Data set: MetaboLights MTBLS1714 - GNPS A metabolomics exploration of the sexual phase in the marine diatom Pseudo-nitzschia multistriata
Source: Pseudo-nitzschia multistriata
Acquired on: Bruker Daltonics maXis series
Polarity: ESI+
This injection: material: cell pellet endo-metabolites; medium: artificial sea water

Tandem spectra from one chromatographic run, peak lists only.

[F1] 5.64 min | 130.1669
mz = [74.0964]
ab = [100]

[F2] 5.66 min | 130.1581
mz = [74.0965, 88.9814, 130.1593]
ab = [22, 2, 100]

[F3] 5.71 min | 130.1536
mz = [74.0963, 86.0967]
ab = [100, 16]

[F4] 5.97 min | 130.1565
mz = [74.0962, 130.1593]
ab = [18, 100]

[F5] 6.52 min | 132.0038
mz = [74.0963, 130.1591]
ab = [20, 100]

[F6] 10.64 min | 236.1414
mz = [96.0209, 123.1158, 136.0527, 137.0555, 138.0492, 142.1227, 143.1265, 180.0784, 236.1414]
ab = [8, 5, 75, 5, 18, 100, 6, 6, 46]

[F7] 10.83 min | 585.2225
mz = [216.1233, 279.0397, 280.0428, 329.1724, 330.1751]
ab = [5, 100, 12, 29, 7]

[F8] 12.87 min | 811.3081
mz = [409.1629, 410.1639, 425.1364, 426.1394, 427.1365]
ab = [11, 3, 100, 22, 10]

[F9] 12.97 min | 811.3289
mz = [409.1626, 410.1660, 411.1693, 425.1363, 426.1394, 427.1370]
ab = [100, 26, 3, 94, 20, 8]

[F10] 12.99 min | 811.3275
mz = [409.1627, 410.1659, 411.1693, 425.1365, 426.1400, 427.1374]
ab = [71, 18, 2, 100, 22, 10]

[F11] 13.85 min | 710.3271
mz = [81.0702, 123.1166, 155.0320, 277.1414, 278.1456, 324.1422, 325.1455, 409.1749, 410.1779]
ab = [5, 5, 15, 22, 3, 100, 14, 24, 6]

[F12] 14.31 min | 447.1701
mz = [83.0490, 335.0438, 391.1075, 392.1108, 447.1696]
ab = [15, 12, 100, 23, 18]

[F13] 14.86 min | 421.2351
mz = [267.1355, 421.2353]
ab = [22, 100]

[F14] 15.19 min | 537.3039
mz = [91.0539, 93.0695, 105.0693, 109.1013, 119.0490, 142.1593, 208.2056, 211.1112, 444.3468, 534.7953, 537.3029]
ab = [1, 1, 1, 1, 1, 1, 1, 1, 1, 1, 100]

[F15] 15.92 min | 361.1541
mz = [102.0917, 123.1175, 202.1082, 283.2635, 312.2533, 340.3212, 361.1535]
ab = [5, 5, 6, 11, 8, 14, 100]

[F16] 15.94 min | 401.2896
mz = [91.0544, 119.0492, 361.1538, 401.2874]
ab = [4, 14, 7, 100]

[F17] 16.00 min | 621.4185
mz = [212.9159, 225.9305, 227.9261, 228.9117, 229.9211, 243.9397, 245.9370, 246.9222, 247.9334, 248.9181, 267.9414, 289.9457, 540.0055, 621.4169]
ab = [10, 6, 13, 9, 6, 5, 10, 10, 6, 6, 7, 5, 6, 100]

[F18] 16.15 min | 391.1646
mz = [335.1011, 391.1646]
ab = [23, 100]

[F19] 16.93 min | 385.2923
mz = [385.2571, 385.2930]
ab = [12, 100]

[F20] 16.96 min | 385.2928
mz = [385.2563, 385.2926]
ab = [25, 100]

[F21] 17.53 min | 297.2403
mz = [297.2404]
ab = [100]

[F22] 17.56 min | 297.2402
mz = [297.2407]
ab = [100]

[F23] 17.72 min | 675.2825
mz = [109.1014, 149.0961, 181.0263, 409.1750, 675.2824]
ab = [2, 1, 2, 1, 100]

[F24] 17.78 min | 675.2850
mz = [109.1012, 149.0960, 181.0267, 409.1769, 471.1326, 675.2820]
ab = [7, 2, 2, 1, 4, 100]

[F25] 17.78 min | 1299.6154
mz = [455.1354, 456.1382, 605.2404, 606.2429, 661.3028, 662.3062, 663.3103]
ab = [26, 5, 24, 5, 100, 34, 7]

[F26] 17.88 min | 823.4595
mz = [67.0541, 91.0541, 489.2478, 821.4449, 823.4605]
ab = [2, 3, 2, 16, 100]

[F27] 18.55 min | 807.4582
mz = [79.0544, 184.0737, 489.2457, 505.2391, 805.4499, 807.4642]
ab = [2, 5, 3, 2, 20, 100]

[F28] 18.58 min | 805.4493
mz = [91.0547, 184.0735, 489.2456, 505.2408, 805.4493]
ab = [8, 16, 11, 10, 100]

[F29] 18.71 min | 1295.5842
mz = [659.2875, 659.7892, 660.2912, 661.2941, 977.4370, 977.9384, 978.4401, 978.9421, 979.4427, 1295.5846]
ab = [100, 3, 37, 8, 23, 27, 16, 7, 2, 11]

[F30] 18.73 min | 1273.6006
mz = [239.0470, 337.0237, 338.0270, 393.0862, 394.0896, 469.1172, 525.1797, 526.1835, 581.2422, 582.2457, 637.3051, 638.3085, 639.3115, 1273.6017]
ab = [8, 53, 6, 38, 6, 14, 38, 10, 45, 14, 100, 39, 9, 13]
